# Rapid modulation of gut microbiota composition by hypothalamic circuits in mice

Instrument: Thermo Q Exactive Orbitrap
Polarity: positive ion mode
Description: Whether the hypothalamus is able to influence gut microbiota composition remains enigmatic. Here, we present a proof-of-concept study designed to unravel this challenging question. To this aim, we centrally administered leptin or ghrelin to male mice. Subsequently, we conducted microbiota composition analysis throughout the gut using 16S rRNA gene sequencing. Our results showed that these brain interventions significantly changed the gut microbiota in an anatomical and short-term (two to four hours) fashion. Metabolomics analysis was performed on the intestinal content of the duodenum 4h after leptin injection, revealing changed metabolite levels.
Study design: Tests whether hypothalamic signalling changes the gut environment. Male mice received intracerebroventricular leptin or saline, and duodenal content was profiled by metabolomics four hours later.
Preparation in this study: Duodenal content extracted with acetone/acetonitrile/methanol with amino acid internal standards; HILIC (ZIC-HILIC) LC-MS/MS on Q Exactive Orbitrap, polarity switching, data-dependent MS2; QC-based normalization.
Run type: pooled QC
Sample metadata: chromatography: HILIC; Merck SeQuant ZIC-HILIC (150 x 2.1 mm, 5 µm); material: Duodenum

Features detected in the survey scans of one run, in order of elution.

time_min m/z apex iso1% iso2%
23.49 134.966 2.8e4 - -
23.60 135.092 2.7e4 - -
23.60 307.282 2.1e4 - -
23.60 138.043 2.1e4 - -
23.65 110.060 8.5e4 - -
23.70 141.113 5.0e5 - -
23.70 69.045 1.5e5 - -
23.70 83.080 1.4e5 - -
23.70 114.099 5.4e4 - -
23.70 396.310 3.8e4 - -
23.70 200.103 3.0e4 - -
23.70 95.063 2.8e4 - -
23.70 120.095 2.5e4 - -
23.70 139.123 2.1e4 - -
23.70 184.108 2.0e4 - -
23.76 76.039 9.8e5 - -
23.76 115.070 8.8e5 - -
23.76 74.060 6.8e5 - -
23.76 91.058 2.5e5 - -
23.76 201.976 1.5e5 - -
23.76 114.062 1.4e5 - -
23.76 162.076 1.0e5 - -
23.76 203.971 6.6e4 - -
23.76 185.092 4.5e4 - -
23.76 199.108 4.0e4 - -
23.76 114.034 4.0e4 - -
23.76 121.084 3.4e4 - -
23.76 188.128 3.3e4 - -
23.76 185.989 3.2e4 - -
23.76 139.095 3.2e4 - -
23.76 208.133 3.1e4 - -
23.76 142.097 3.0e4 - -
23.76 212.103 3.0e4 - -
23.76 152.058 2.9e4 - -
23.76 216.196 2.6e4 - -
23.76 174.957 2.6e4 - -
23.76 156.113 2.5e4 - -
23.76 150.112 2.4e4 - -
23.76 192.138 2.2e4 - -
23.81 200.997 7.5e4 - -
23.81 192.077 4.4e4 - -
23.81 211.946 3.3e4 - -
23.81 114.073 3.2e4 - -
23.81 227.139 3.1e4 - -
23.81 174.149 2.8e4 - -
23.81 171.113 2.5e4 - -
23.81 124.039 2.2e4 - -
23.81 165.112 2.2e4 - -
23.81 75.057 2.0e4 - -
23.86 131.533 3.3e4 - -
23.86 172.108 2.1e4 - -
23.92 88.076 8.0e5 - -
23.92 123.055 5.5e5 - -
23.92 184.985 4.7e5 - -
23.92 141.113 4.6e5 - -
23.92 139.988 1.7e5 - -
23.92 181.014 9.5e4 - -
23.92 228.007 7.7e4 - -
23.92 141.983 6.9e4 - -
23.92 238.099 5.4e4 - -
23.92 215.984 4.8e4 - -
23.92 217.979 3.3e4 - -
23.92 244.997 3.3e4 - -
23.92 188.978 2.7e4 - -
23.92 127.032 2.1e4 - -
23.92 168.102 2.0e4 - -
23.97 199.001 2.1e5 - -
23.97 186.981 1.8e5 - -
23.97 226.012 1.7e5 - -
23.97 168.123 1.4e5 - -
23.97 83.040 1.2e5 - -
23.97 124.076 7.9e4 - -
23.97 243.002 7.9e4 - -
23.97 144.138 2.9e4 - -
24.03 76.039 1.1e6 - -
24.03 81.042 7.8e4 - -
24.03 111.020 2.8e4 - -
24.03 164.092 2.6e4 - -
24.03 91.088 2.5e4 - -
24.03 206.154 2.3e4 - -
24.08 180.087 4.8e4 - -
24.19 174.124 2.3e4 - -
24.24 191.928 2.2e4 - -
24.29 141.113 4.5e5 - -
24.29 292.227 3.7e4 - -
24.29 611.543 3.3e4 - -
24.29 174.112 3.0e4 - -
24.29 251.185 2.5e4 - -
24.29 152.118 2.2e4 - -
24.29 243.941 2.2e4 - -
24.29 112.039 2.1e4 - -
24.40 122.084 1.1e6 - -
24.40 104.071 1.0e6 5 -
24.40 104.107 1.0e6 - -
24.40 72.081 9.8e5 3 -
24.40 91.058 7.7e5 - -
24.40 79.990 7.6e5 - -
24.40 86.096 6.7e5 - -
24.40 123.055 6.7e5 - -
24.40 84.057 4.9e5 - -
24.40 61.040 4.3e5 - -
24.40 94.062 4.0e5 9 -
24.40 83.058 4.0e5 - -
24.40 131.081 2.8e5 - -
24.40 156.072 2.5e5 - -
24.40 83.081 2.0e5 - -
24.40 91.052 1.2e5 - -
24.40 133.032 1.1e5 - -
24.40 102.066 1.0e5 - -
24.40 117.066 9.7e4 - -
24.40 634.540 8.8e4 - -
24.40 79.043 8.0e4 - -
24.40 638.572 7.1e4 - -
24.40 152.054 5.7e4 - -
24.40 426.321 4.8e4 - -
24.40 129.105 4.5e4 - -
24.40 231.170 4.4e4 - -
24.40 183.010 4.3e4 - -
24.40 210.112 4.3e4 - -
24.40 388.305 4.1e4 - -
24.40 152.022 4.0e4 - -
24.40 173.128 3.9e4 - -
24.40 202.144 3.1e4 - -
24.40 85.076 2.8e4 - -
24.40 174.149 2.6e4 - -
24.40 222.112 2.4e4 - -
24.40 182.139 2.3e4 - -
24.40 169.133 2.2e4 - -
24.40 75.057 2.1e4 - -
24.40 121.072 2.1e4 - -
24.40 307.282 2.1e4 - -
24.40 182.154 2.0e4 - -
24.40 227.916 1.9e4 - -
24.45 130.159 7.7e5 - -
24.45 83.063 4.5e5 - -
24.45 114.070 1.4e5 15 -
24.45 222.954 2.9e4 - -
24.45 131.129 2.1e4 - -
24.45 240.096 2.1e4 - -
24.45 170.129 2.0e4 - -
24.51 114.073 2.5e4 - -
24.51 186.076 2.2e4 - -
24.51 136.112 2.0e4 - -
24.56 81.042 9.3e4 - -
24.62 230.211 3.8e4 - -
24.62 114.074 2.1e4 - -
24.67 123.055 5.5e5 - -
24.67 225.207 8.8e4 - -
24.67 154.990 6.3e4 - -
24.67 172.152 3.7e4 - -
24.67 85.084 2.4e4 - -
24.67 171.993 2.0e4 - -
24.67 283.103 2.0e4 - -
24.72 183.088 2.0e4 - -
24.89 227.139 3.0e4 - -
24.89 95.057 3.0e4 - -
24.89 230.186 2.1e4 - -
24.94 124.039 2.3e4 - -
25.00 132.077 3.1e5 - -
25.00 95.063 3.1e4 - -
25.00 195.005 2.7e4 - -
25.00 211.108 2.1e4 - -
25.00 225.959 2.0e4 - -
25.00 392.315 2.0e4 - -
25.05 123.055 4.6e5 - -
25.05 66.034 2.0e5 - -
25.05 90.094 3.3e4 - -
25.16 104.071 9.9e5 - -
25.16 376.341 2.2e4 - -
25.16 225.123 2.1e4 - -
25.16 216.007 2.0e4 - -
25.21 122.084 7.8e5 - -
25.21 62.060 6.2e5 - -
25.21 91.058 5.8e5 - -
25.21 72.081 5.7e5 - -
25.21 61.040 5.1e5 - -
25.21 94.062 3.2e5 - -
25.21 180.087 9.0e4 - -
25.21 79.043 7.8e4 - -
25.21 138.116 5.8e4 - -
25.21 77.043 4.5e4 - -
25.21 123.100 3.9e4 - -
25.21 110.057 2.9e4 - -
25.21 157.133 1.9e4 - -
25.26 123.055 7.1e5 - -
25.26 156.072 3.1e5 - -
25.26 106.050 2.5e5 - -
25.26 125.076 1.6e5 - -
25.26 162.076 9.4e4 - -
25.26 133.032 7.4e4 - -
25.26 110.027 6.3e4 - -
25.26 129.105 4.2e4 - -
25.26 164.092 3.2e4 - -
25.26 83.049 2.2e4 - -
25.26 186.087 2.1e4 - -
25.26 183.113 2.0e4 - -
25.32 115.070 7.4e5 - -
25.32 88.076 6.7e5 - -
25.32 182.081 1.8e5 - -
25.32 148.060 1.1e5 - -
